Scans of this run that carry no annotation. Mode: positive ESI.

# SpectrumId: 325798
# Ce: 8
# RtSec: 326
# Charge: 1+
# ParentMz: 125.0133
[100.9938, 1]
[125.0131, 100]

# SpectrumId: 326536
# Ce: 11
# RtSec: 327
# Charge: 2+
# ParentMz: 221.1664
[102.0893, 98]
[123.1144, 77]
[125.0125, 43]
[140.1409, 39]
[154.0733, 23]
[163.0271, 100]
[221.1672, 29]
[223.0878, 26]
[258.1660, 72]
[302.1910, 27]

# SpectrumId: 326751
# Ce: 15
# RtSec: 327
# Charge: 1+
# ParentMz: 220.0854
[102.0895, 13]
[123.1140, 10]
[125.0126, 11]
[149.0127, 9]
[152.0232, 9]
[154.0749, 5]
[163.0277, 27]
[165.0245, 5]
[191.0586, 6]
[220.0855, 100]

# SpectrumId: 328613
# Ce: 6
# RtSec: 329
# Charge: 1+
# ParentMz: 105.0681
[103.0531, 10]
[105.0679, 100]

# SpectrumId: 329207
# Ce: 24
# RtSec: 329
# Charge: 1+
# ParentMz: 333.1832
[118.9182, 1]
[123.1140, 4]
[127.0706, 1]
[149.1286, 1]
[211.0414, 1]
[217.9356, 1]
[230.0426, 25]
[231.0387, 2]
[331.1700, 2]
[333.1838, 100]

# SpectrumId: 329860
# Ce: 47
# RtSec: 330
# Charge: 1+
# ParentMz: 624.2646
[125.0126, 98]
[151.0291, 5]
[152.0228, 9]
[154.0732, 9]
[163.0285, 15]
[179.0592, 100]
[185.1151, 7]
[207.0533, 83]
[220.0854, 53]
[238.0953, 92]

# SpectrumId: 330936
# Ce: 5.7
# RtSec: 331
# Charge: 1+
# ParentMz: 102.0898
[100.9952, 7]
[101.0609, 4]
[101.0757, 9]
[102.0448, 28]
[102.0897, 100]
[102.1282, 3]

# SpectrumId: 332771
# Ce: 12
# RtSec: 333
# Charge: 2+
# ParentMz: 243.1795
[102.0898, 100]
[103.0922, 9]
[123.1146, 34]
[124.1166, 6]
[128.1055, 4]
[243.1792, 32]
[302.1913, 36]

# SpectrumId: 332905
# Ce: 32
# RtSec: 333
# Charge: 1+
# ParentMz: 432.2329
[105.0679, 100]
[106.0706, 16]
[119.0477, 3]
[119.0829, 8]
[121.0624, 36]
[122.0643, 7]
[129.0527, 4]
[131.0830, 3]

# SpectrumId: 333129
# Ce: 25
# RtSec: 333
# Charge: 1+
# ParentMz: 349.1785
[137.0908, 2]
[145.0150, 1]
[159.1142, 2]
[172.1138, 1]
[215.1065, 1]
[219.0627, 1]
[228.1776, 2]
[258.8923, 2]
[347.1581, 1]
[349.1776, 100]

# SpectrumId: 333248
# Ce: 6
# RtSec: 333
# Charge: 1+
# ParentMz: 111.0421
[110.0582, 4]
[111.0423, 100]
[111.0771, 14]
[111.0987, 1]

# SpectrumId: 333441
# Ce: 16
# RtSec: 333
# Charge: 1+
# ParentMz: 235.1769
[125.0130, 100]
[151.0292, 5]
[152.0221, 5]
[154.0743, 11]
[163.0272, 15]
[165.0067, 5]
[179.0595, 25]
[207.0553, 16]
[220.0843, 22]
[235.1757, 12]

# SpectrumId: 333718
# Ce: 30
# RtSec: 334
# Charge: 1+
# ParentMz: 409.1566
[120.0566, 8]
[121.0623, 8]
[133.0987, 7]
[173.0778, 13]
[177.0871, 8]
[178.0909, 8]
[253.0464, 8]
[289.0986, 9]
[407.1800, 10]
[409.1550, 100]

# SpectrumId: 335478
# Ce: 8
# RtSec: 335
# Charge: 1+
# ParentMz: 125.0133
[100.9916, 1]
[125.0132, 100]

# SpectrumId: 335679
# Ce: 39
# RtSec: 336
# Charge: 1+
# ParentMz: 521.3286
[102.0896, 100]
[103.0926, 6]
[123.1158, 3]
[128.1054, 4]
[184.1655, 4]
[302.1913, 10]
[485.3511, 17]
[486.3586, 3]

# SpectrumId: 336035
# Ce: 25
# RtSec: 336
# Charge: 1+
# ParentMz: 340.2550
[113.1054, 49]
[114.0892, 100]
[209.1607, 87]
[210.1629, 6]
[226.1887, 10]
[227.1713, 32]
[228.1522, 5]
[228.1735, 6]
[322.2435, 64]
[340.2538, 56]

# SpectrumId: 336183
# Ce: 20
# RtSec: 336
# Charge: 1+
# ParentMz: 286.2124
[145.0630, 5]
[159.0786, 4]
[173.0934, 12]
[175.1092, 14]
[189.1234, 4]
[216.1340, 10]
[218.1503, 100]
[219.1527, 11]
[230.1499, 4]
[286.2115, 79]

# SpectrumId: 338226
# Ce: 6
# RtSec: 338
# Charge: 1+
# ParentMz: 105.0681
[103.0525, 13]
[105.0681, 100]

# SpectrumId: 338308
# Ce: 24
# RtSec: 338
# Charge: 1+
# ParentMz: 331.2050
[121.0969, 1]
[127.1082, 1]
[190.1011, 1]
[196.9172, 1]
[230.0432, 1]
[297.2620, 1]
[331.2050, 100]

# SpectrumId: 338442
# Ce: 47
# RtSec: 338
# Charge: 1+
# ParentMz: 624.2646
[123.1160, 7]
[125.0134, 100]
[144.0924, 5]
[151.0272, 6]
[152.0217, 4]
[163.0266, 19]
[179.0588, 50]
[207.0534, 62]
[220.0860, 39]
[238.0950, 74]

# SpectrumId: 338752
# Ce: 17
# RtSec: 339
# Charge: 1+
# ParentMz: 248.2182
[106.0842, 100]
[107.0882, 4]

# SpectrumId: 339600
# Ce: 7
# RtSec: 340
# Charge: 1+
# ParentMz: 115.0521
[114.0884, 8]
[115.0124, 2]
[115.0519, 100]
[115.0912, 2]

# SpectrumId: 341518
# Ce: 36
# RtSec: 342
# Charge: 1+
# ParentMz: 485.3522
[102.0897, 100]
[103.0919, 6]
[123.1144, 13]
[128.1057, 8]
[302.1892, 3]

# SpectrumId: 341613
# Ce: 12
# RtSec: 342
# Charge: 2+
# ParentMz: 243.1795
[102.0897, 100]
[103.0923, 9]
[123.1146, 24]
[128.1047, 4]
[164.6061, 3]
[184.1674, 4]
[243.1779, 37]
[302.1914, 28]
[303.1935, 3]
[424.3000, 6]

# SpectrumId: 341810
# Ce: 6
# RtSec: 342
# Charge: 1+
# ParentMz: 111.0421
[111.0421, 100]
[111.0775, 8]

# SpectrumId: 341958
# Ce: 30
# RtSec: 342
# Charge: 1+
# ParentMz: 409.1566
[105.0673, 20]
[106.0695, 18]
[121.0621, 13]
[122.0625, 14]
[129.0536, 12]
[136.0571, 10]
[145.0614, 13]
[244.1757, 12]
[312.1057, 11]
[409.1550, 100]

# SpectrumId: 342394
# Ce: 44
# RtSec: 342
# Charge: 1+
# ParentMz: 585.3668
[102.0895, 100]
[123.1148, 20]
[128.1056, 8]
[145.0485, 5]
[184.1669, 5]
[202.1034, 37]
[203.1059, 4]
[284.1787, 6]
[302.1886, 4]
[385.2589, 5]

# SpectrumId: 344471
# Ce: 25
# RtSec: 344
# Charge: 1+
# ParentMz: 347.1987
[102.0897, 4]
[109.0632, 3]
[115.0049, 7]
[120.0567, 4]
[123.1138, 4]
[135.0421, 4]
[136.0806, 4]
[211.1448, 3]
[245.1069, 4]
[347.1992, 100]

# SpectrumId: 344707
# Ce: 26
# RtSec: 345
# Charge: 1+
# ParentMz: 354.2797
[101.0581, 30]
[109.0617, 28]
[115.0724, 63]
[117.0535, 80]
[117.0653, 29]
[117.0884, 100]
[127.0193, 22]
[155.1038, 36]
[238.1158, 24]
[265.1590, 24]

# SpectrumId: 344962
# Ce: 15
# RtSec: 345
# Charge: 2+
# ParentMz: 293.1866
[102.0897, 100]
[103.0931, 10]
[123.1145, 57]
[124.1166, 10]
[145.0471, 19]
[193.1352, 54]
[202.1030, 71]
[203.1078, 11]
[293.1859, 17]
[302.1932, 14]

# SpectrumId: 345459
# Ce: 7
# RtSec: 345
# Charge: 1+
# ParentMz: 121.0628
[103.0533, 8]
[105.0673, 1]
[107.0436, 11]
[107.0685, 15]
[121.0617, 100]

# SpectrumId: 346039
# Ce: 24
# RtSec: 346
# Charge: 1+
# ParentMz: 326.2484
[101.0579, 13]
[103.0721, 8]
[113.9698, 10]
[115.0742, 30]
[117.0495, 11]
[117.0880, 100]
[123.1136, 11]
[133.0958, 9]
[137.0911, 13]
[175.1290, 12]

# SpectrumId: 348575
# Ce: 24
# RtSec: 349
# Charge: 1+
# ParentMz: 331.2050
[102.0867, 1]
[155.0818, 1]
[230.0416, 1]
[313.0662, 1]
[331.2055, 100]

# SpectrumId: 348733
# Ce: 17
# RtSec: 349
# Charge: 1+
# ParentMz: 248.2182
[106.0844, 100]

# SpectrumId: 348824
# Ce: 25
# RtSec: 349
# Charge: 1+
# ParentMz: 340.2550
[113.1049, 17]
[114.0891, 85]
[115.0727, 10]
[115.0874, 7]
[209.1608, 100]
[210.1671, 9]
[226.1879, 16]
[227.1723, 27]
[322.2437, 65]
[340.2522, 65]

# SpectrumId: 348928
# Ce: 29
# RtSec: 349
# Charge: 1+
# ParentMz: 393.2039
[115.0350, 1]
[148.1156, 1]
[164.9395, 1]
[177.0849, 3]
[178.0891, 3]
[187.0594, 1]
[207.0959, 1]
[229.0726, 2]
[247.0833, 1]
[393.2035, 100]

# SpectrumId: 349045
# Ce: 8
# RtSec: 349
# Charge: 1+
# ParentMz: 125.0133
[100.9946, 2]
[125.0135, 100]

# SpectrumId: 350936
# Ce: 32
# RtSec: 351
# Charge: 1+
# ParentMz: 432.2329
[105.0678, 100]
[106.0718, 4]
[111.0403, 8]
[121.0620, 34]
[122.0651, 4]
[129.0532, 5]

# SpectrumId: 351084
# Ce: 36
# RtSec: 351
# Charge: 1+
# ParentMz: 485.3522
[102.0896, 100]
[103.0919, 4]
[123.1141, 13]
[128.1043, 7]
[162.0726, 4]
[184.1658, 20]
[202.1032, 9]
[303.1943, 4]
[385.2624, 10]
[485.3491, 7]

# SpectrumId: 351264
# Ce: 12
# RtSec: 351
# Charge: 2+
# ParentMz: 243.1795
[102.0896, 100]
[103.0934, 9]
[123.1140, 37]
[164.6054, 14]
[193.1349, 45]
[202.1043, 18]
[243.1785, 47]
[302.1911, 21]
[324.2095, 8]
[345.2327, 10]

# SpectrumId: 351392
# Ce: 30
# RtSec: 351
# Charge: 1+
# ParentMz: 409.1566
[105.0671, 10]
[137.0960, 15]
[145.1015, 11]
[171.0320, 8]
[184.1663, 11]
[189.0416, 8]
[249.0737, 15]
[259.1601, 17]
[289.1003, 11]
[409.1550, 100]

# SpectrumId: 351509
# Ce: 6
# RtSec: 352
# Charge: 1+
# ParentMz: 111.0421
[110.0332, 1]
[111.0415, 100]
[111.0774, 7]
[111.2337, 1]

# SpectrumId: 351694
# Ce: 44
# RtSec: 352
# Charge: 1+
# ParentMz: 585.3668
[102.0889, 100]
[123.1144, 52]
[124.1200, 5]
[128.1046, 14]
[145.0464, 13]
[184.1642, 15]
[185.1684, 5]
[202.1026, 69]
[285.1820, 6]
[585.3688, 7]

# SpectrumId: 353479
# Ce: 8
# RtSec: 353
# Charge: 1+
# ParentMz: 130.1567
[116.0007, 1]
[130.1566, 100]

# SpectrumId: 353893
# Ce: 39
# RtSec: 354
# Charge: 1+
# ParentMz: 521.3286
[102.0897, 100]
[105.0677, 3]
[123.1141, 6]
[124.9880, 5]
[184.1664, 24]
[202.1023, 10]
[302.1902, 12]
[385.2625, 8]
[485.3496, 21]

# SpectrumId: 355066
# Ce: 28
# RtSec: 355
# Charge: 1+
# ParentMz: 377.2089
[102.0901, 2]
[119.0849, 7]
[163.0665, 8]
[177.0862, 14]
[207.0934, 6]
[235.0961, 3]
[253.1562, 2]
[331.2230, 2]
[375.2192, 2]
[377.2083, 100]

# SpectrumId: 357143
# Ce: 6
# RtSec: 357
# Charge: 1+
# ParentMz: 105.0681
[103.0520, 9]
[105.0682, 100]

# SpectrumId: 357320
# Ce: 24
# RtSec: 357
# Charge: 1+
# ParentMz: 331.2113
[105.0675, 9]
[107.0831, 7]
[109.0633, 100]
[110.0661, 11]
[116.1060, 19]
[123.0763, 7]
[123.1149, 13]
[160.1177, 7]
[177.1252, 7]
[253.1908, 7]

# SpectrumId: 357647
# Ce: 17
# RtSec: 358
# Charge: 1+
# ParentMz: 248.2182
[106.0844, 100]
[132.9697, 5]
[146.0565, 3]
[188.0679, 4]

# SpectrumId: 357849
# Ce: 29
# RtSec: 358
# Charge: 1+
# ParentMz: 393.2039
[123.0399, 3]
[135.1089, 4]
[138.0884, 4]
[177.0854, 64]
[178.0871, 17]
[207.0973, 8]
[208.0946, 5]
[391.1908, 8]
[391.2215, 19]
[393.2034, 100]

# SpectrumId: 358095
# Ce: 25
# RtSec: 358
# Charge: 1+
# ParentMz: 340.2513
[113.1046, 38]
[114.0894, 100]
[121.0973, 17]
[129.0897, 16]
[133.0840, 23]
[209.1620, 100]
[227.1723, 52]
[322.2431, 90]
[323.2471, 23]
[340.2534, 55]

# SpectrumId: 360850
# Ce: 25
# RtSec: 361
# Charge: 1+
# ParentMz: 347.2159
[100.0737, 100]
[102.0913, 10]
[107.0827, 9]
[109.0634, 26]
[123.0787, 5]
[137.0910, 6]
[175.1089, 5]
[201.1275, 5]
[291.0602, 4]
[347.2153, 11]

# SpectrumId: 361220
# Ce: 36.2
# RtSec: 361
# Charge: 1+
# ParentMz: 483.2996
[102.0899, 100]
[103.0908, 6]
[122.0938, 7]
[123.1139, 13]
[138.1232, 6]
[182.1156, 18]
[383.2154, 5]
[483.2951, 4]

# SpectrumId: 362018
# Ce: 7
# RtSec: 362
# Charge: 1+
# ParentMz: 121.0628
[103.0512, 7]
[105.0691, 2]
[106.0628, 16]
[107.0471, 7]
[121.0619, 100]

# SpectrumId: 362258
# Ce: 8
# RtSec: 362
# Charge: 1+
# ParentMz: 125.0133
[105.0673, 1]
[107.0835, 6]
[109.0998, 1]
[122.0644, 1]
[125.0129, 100]

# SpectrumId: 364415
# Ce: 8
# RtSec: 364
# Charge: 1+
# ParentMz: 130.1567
[129.0658, 1]
[130.0493, 1]
[130.0833, 2]
[130.1077, 1]
[130.1564, 100]

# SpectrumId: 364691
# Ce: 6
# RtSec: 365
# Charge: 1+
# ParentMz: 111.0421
[110.0550, 2]
[111.0421, 100]
[111.0788, 12]

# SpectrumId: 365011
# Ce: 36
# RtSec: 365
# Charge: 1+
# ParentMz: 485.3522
[102.0897, 100]
[122.0944, 6]
[123.1140, 16]
[128.1039, 9]
[138.1253, 7]
[182.1176, 13]
[184.1662, 29]
[202.1020, 6]
[383.2090, 5]
[485.3492, 6]

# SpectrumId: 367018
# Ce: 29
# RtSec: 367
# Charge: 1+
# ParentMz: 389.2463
[105.0679, 44]
[106.0708, 16]
[109.0625, 7]
[123.0784, 2]
[134.0995, 2]
[253.1907, 2]
[331.2215, 3]
[389.2459, 100]

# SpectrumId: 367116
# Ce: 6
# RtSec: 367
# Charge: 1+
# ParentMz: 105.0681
[103.0495, 4]
[105.0681, 100]

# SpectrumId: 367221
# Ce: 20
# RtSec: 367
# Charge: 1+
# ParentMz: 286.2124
[127.1100, 8]
[144.0982, 10]
[159.0776, 9]
[173.0932, 17]
[175.1080, 14]
[216.1346, 11]
[218.1500, 100]
[219.1519, 8]
[229.1391, 13]
[286.2118, 85]

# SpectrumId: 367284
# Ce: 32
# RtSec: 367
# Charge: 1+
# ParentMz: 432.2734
[102.0902, 12]
[105.0682, 100]
[106.0705, 11]
[115.0367, 28]
[121.0623, 30]
[123.1141, 35]
[133.0831, 16]
[159.0626, 53]
[160.0661, 7]
[216.1187, 47]

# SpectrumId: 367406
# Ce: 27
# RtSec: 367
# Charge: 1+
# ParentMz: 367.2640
[100.0805, 38]
[105.0676, 60]
[117.0883, 100]
[118.0926, 44]
[121.1015, 27]
[135.0478, 31]
[165.0468, 25]
[185.1275, 28]
[215.1004, 30]
[244.1020, 27]

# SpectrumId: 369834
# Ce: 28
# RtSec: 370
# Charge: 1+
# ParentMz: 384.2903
[102.0881, 37]
[103.0723, 20]
[115.0373, 19]
[117.0890, 100]
[119.0466, 36]
[128.1054, 17]
[176.0056, 15]
[183.0940, 20]
[184.1655, 17]
[282.0422, 21]

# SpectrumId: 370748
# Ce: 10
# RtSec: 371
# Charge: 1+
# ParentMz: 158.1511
[102.0893, 23]
[103.0923, 3]
[113.0416, 1]
[113.0674, 2]
[115.0500, 1]
[118.9919, 2]
[131.0820, 2]
[140.0508, 1]
[141.0662, 2]
[158.1508, 100]

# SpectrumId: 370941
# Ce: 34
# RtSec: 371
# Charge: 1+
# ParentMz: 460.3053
[103.0369, 6]
[105.0704, 7]
[107.0833, 21]
[113.0565, 8]
[119.0832, 100]
[120.0864, 12]
[135.0773, 42]
[155.1033, 8]
[184.1654, 7]
[201.0510, 6]

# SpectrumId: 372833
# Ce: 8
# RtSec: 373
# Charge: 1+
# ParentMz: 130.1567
[112.0478, 1]
[112.9639, 2]
[115.0503, 2]
[128.0605, 1]
[130.1567, 100]

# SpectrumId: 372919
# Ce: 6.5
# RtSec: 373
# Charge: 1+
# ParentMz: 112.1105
[111.0414, 12]
[111.0747, 1]
[112.0450, 6]
[112.0810, 1]
[112.1105, 100]

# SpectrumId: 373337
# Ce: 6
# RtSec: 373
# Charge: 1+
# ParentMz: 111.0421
[110.0955, 2]
[110.9739, 1]
[111.0418, 100]
[111.0789, 8]

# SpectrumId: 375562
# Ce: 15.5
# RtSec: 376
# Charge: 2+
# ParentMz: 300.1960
[102.0898, 100]
[115.0367, 11]
[123.1143, 66]
[145.0481, 13]
[159.0627, 10]
[193.1354, 56]
[202.1040, 40]
[216.1189, 50]
[302.1927, 25]
[416.2215, 9]

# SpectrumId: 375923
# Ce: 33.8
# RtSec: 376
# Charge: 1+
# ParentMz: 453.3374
[113.1051, 23]
[114.0894, 100]
[115.0923, 11]
[209.1609, 54]
[210.1641, 14]
[226.1881, 31]
[227.1702, 10]
[228.1572, 21]
[322.2431, 31]
[435.3229, 12]

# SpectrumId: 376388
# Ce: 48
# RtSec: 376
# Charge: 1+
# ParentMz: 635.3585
[102.0891, 100]
[123.1137, 17]
[128.1054, 6]
[159.0619, 3]
[184.1649, 5]
[202.1038, 6]
[216.1196, 32]
[298.1961, 4]

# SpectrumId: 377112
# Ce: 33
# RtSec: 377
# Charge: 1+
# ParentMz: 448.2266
[105.0676, 12]
[107.0834, 21]
[119.0475, 100]
[119.0828, 73]
[120.0490, 11]
[120.0867, 9]
[121.0614, 6]
[129.0529, 9]
[133.0628, 23]
[135.0775, 21]

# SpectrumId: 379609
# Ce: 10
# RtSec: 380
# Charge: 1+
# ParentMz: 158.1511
[102.0891, 30]
[103.0920, 3]
[105.0673, 1]
[114.9795, 2]
[129.0649, 1]
[141.0701, 1]
[158.1510, 100]

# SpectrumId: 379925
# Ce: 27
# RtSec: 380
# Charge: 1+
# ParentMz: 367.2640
[102.0901, 84]
[107.0834, 81]
[114.0626, 83]
[117.0873, 89]
[123.0784, 100]
[137.0460, 51]
[145.0482, 45]
[146.0488, 82]
[237.1013, 63]
[285.1110, 42]

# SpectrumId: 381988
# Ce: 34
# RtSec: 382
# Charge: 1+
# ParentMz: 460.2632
[105.0681, 4]
[107.0836, 17]
[111.0441, 5]
[119.0830, 100]
[120.0876, 10]
[129.0533, 6]
[135.0773, 43]
[136.0807, 6]

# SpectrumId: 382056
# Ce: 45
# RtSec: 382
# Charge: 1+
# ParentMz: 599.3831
[102.0897, 100]
[115.0372, 12]
[123.1148, 41]
[128.1024, 11]
[159.0625, 11]
[184.1663, 27]
[202.1054, 5]
[216.1188, 44]
[285.1797, 5]
[385.2705, 5]

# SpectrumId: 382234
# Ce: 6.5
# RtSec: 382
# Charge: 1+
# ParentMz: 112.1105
[110.0915, 2]
[112.1097, 100]

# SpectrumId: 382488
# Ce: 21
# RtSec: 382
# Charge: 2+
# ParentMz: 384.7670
[102.0899, 100]
[117.0882, 9]
[119.0454, 4]
[123.1140, 19]
[128.1051, 7]
[202.1029, 10]
[234.1750, 6]
[302.1910, 4]
[384.7667, 6]
[585.3636, 10]

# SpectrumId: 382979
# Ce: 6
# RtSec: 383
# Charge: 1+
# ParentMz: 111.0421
[110.0062, 1]
[110.0937, 2]
[111.0420, 100]
[111.0768, 6]

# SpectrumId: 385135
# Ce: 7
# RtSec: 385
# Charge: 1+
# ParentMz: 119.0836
[101.0163, 3]
[103.0548, 2]
[115.0535, 3]
[117.0670, 5]
[119.0832, 100]

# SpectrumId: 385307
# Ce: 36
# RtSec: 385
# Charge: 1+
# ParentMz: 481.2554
[111.0767, 2]
[113.0567, 2]
[121.0622, 2]
[145.0989, 2]
[154.0293, 2]
[190.0292, 9]
[295.0503, 9]
[365.1665, 2]
[479.2694, 4]
[481.2549, 100]

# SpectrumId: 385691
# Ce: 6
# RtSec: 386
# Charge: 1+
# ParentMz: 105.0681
[103.0533, 5]
[105.0677, 100]

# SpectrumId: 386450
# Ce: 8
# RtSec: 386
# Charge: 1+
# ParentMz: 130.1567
[102.0444, 2]
[111.0794, 3]
[112.9666, 5]
[115.0499, 2]
[116.0570, 2]
[128.0588, 2]
[130.1565, 100]

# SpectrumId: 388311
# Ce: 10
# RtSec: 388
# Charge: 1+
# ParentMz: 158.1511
[102.0893, 30]
[103.0954, 2]
[129.0654, 2]
[142.0760, 2]
[143.0757, 1]
[158.1508, 100]

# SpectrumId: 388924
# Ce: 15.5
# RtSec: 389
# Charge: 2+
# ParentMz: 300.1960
[102.0892, 100]
[121.0973, 15]
[123.1143, 42]
[159.0615, 31]
[193.1364, 34]
[202.1037, 30]
[216.1196, 87]
[250.1503, 25]
[300.1961, 29]
[302.1913, 65]

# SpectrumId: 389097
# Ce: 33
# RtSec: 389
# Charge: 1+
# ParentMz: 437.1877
[102.0890, 86]
[107.0834, 13]
[114.0890, 19]
[119.0486, 17]
[123.1149, 18]
[129.1084, 16]
[155.0815, 13]
[202.1026, 16]
[435.2471, 18]
[437.1857, 100]

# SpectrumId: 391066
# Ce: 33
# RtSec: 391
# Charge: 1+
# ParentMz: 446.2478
[105.0674, 6]
[107.0835, 14]
[109.0989, 6]
[117.0533, 5]
[119.0832, 100]
[120.0870, 8]
[123.1151, 4]
[133.0620, 6]
[135.0772, 40]
[195.1331, 9]

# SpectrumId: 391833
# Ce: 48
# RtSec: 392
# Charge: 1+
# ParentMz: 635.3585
[102.0892, 100]
[110.0937, 5]
[123.1146, 17]
[159.0628, 19]
[165.0981, 5]
[174.0710, 5]
[184.1654, 7]
[202.1031, 8]
[216.1190, 45]
[385.2636, 8]

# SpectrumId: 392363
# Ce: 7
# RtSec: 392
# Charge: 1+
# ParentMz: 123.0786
[106.0635, 2]
[107.0601, 2]
[108.0542, 3]
[109.0598, 1]
[123.0785, 100]

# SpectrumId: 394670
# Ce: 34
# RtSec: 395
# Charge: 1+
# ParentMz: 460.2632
[107.0833, 11]
[111.0405, 3]
[119.0836, 100]
[120.0873, 7]
[133.0606, 3]
[135.0774, 32]
[136.0809, 4]

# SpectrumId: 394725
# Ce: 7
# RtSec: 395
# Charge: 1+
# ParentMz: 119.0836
[104.0607, 5]
[117.0687, 7]
[119.0832, 100]

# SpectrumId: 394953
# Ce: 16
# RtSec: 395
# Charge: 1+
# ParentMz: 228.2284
[102.0902, 4]
[111.1144, 9]
[119.0779, 2]
[133.1000, 2]
[139.0718, 2]
[141.0707, 2]
[146.1145, 2]
[154.1201, 2]
[185.1258, 1]
[228.2279, 100]

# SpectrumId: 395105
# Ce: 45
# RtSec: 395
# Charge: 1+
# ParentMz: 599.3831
[102.0891, 100]
[115.0387, 11]
[123.1142, 46]
[128.1022, 10]
[145.0466, 18]
[159.0618, 24]
[184.1672, 15]
[202.1048, 15]
[216.1194, 38]
[242.1339, 14]

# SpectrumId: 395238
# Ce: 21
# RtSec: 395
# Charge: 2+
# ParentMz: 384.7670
[102.0892, 100]
[117.0893, 8]
[119.0476, 12]
[123.1142, 24]
[128.1046, 7]
[284.1799, 10]
[302.1897, 8]
[384.7640, 7]
[386.2795, 8]
[585.3701, 8]

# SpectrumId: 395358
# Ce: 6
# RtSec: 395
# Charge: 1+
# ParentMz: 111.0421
[104.0609, 1]
[111.0415, 100]

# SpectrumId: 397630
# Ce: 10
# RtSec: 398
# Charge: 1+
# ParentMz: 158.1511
[102.0096, 1]
[102.0898, 36]
[114.9827, 2]
[117.9216, 2]
[129.0652, 2]
[142.0755, 4]
[144.0897, 2]
[158.1511, 100]

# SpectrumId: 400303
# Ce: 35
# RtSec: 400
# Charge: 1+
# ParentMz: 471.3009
[102.0887, 100]
[103.0928, 11]
[119.0831, 23]
[123.1146, 48]
[145.0474, 13]
[162.0730, 15]
[202.1036, 34]
[302.1885, 12]
[324.2107, 21]
[371.2099, 14]

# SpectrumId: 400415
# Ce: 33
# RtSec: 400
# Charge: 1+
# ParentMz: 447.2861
[103.0738, 12]
[107.0832, 16]
[111.0417, 5]
[119.0833, 100]
[120.0871, 6]
[129.0522, 4]
[133.0627, 4]
[135.0773, 37]
[447.2863, 22]

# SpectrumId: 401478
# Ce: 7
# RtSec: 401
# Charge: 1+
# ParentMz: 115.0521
[113.0344, 3]
[115.0520, 100]

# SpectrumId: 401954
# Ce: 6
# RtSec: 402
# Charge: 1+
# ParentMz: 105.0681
[102.0449, 3]
[103.0514, 8]
[105.0680, 100]

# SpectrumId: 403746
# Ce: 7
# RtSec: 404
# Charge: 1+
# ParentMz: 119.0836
[103.0504, 4]
[104.0604, 6]
[105.0639, 1]
[116.0562, 1]
[117.0729, 4]
[119.0833, 100]

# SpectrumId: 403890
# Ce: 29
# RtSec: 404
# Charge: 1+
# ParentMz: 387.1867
[101.0576, 6]
[102.0894, 10]
[105.0678, 50]
[119.0443, 9]
[147.1116, 8]
[175.0121, 100]
[176.0158, 10]
[231.0773, 7]
[275.0621, 12]
[331.1262, 20]

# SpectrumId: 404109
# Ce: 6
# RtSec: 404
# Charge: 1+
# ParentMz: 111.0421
[111.0416, 100]
[111.0779, 10]

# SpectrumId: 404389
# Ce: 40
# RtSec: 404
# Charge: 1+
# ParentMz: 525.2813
[102.0902, 2]
[108.0438, 2]
[119.0813, 2]
[129.1026, 1]
[137.0914, 2]
[216.1107, 3]
[309.1502, 2]
[523.2614, 4]
[523.3018, 7]
[525.2812, 100]

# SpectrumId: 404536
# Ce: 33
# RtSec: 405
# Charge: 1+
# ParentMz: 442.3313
[102.0884, 18]
[116.0760, 6]
[117.0868, 10]
[119.0472, 9]
[119.0827, 100]
[123.1133, 5]
[133.0626, 8]
[269.0139, 5]
[338.2254, 6]
[340.2327, 5]

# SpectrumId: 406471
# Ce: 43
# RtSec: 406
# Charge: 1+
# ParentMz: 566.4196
[114.0892, 100]
[202.1036, 14]
[209.1596, 38]
[226.1888, 14]
[227.1700, 13]
[228.1535, 16]
[322.2412, 34]
[341.2414, 13]
[435.3246, 14]
[566.4197, 16]

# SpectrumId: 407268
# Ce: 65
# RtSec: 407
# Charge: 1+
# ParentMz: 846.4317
[107.0834, 30]
[119.0828, 100]
[135.0776, 21]
[178.9890, 5]
[213.1307, 7]
[305.1678, 13]
[438.1931, 9]
[447.0301, 3]
[645.9781, 3]
[658.6440, 5]

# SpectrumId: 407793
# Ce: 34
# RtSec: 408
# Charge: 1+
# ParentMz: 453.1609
[107.0831, 14]
[114.0880, 43]
[121.0970, 15]
[128.0658, 14]
[133.0635, 12]
[208.1736, 17]
[209.1658, 30]
[233.0499, 16]
[240.1349, 25]
[451.2452, 100]

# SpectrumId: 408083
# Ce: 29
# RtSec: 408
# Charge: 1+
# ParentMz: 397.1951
[119.0828, 100]
[120.0875, 10]
[167.1259, 4]
[254.1897, 4]
[338.0410, 3]

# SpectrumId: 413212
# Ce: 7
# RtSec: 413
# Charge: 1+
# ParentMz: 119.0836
[103.0531, 3]
[104.0596, 4]
[115.0530, 5]
[117.0671, 8]
[119.0835, 100]

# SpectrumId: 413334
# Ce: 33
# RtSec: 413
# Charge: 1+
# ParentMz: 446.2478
[107.0834, 26]
[111.0409, 8]
[117.0651, 3]
[119.0835, 100]
[120.0872, 15]
[129.0523, 7]
[133.0599, 6]
[135.0784, 54]
[136.0816, 7]
[235.1477, 3]

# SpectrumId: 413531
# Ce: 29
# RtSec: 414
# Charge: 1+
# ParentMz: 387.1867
[101.0583, 20]
[105.0678, 75]
[119.0459, 8]
[123.1140, 8]
[175.0120, 100]
[176.0146, 10]
[227.0410, 7]
[231.0744, 10]
[275.0630, 15]
[331.1259, 33]

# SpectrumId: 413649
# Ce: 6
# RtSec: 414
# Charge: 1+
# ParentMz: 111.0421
[111.0419, 100]
[111.0773, 6]

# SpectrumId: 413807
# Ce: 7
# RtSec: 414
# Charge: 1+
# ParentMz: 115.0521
[103.0532, 1]
[115.0520, 100]

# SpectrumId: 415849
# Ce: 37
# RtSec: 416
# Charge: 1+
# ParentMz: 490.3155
[103.0740, 100]
[113.0574, 7]
[133.0838, 18]
[135.0786, 8]
[145.0979, 6]
[162.0255, 8]
[224.8759, 5]
[269.1840, 8]
[313.2082, 6]
[318.2017, 7]

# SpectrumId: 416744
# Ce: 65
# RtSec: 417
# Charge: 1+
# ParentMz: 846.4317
[107.0818, 21]
[111.0436, 11]
[119.0823, 95]
[129.0490, 14]
[133.0606, 13]
[135.0788, 100]
[185.1272, 10]
[352.9882, 28]
[412.0442, 15]
[557.2594, 24]

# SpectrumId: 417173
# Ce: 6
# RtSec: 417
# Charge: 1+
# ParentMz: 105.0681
[103.0520, 11]
[105.0676, 100]

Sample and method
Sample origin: Homo sapiens
Instrument: Agilent 6550 QTOF
Method: RPLC positive mode
Material: follicular fluid
Clinical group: unexplained infertility
Run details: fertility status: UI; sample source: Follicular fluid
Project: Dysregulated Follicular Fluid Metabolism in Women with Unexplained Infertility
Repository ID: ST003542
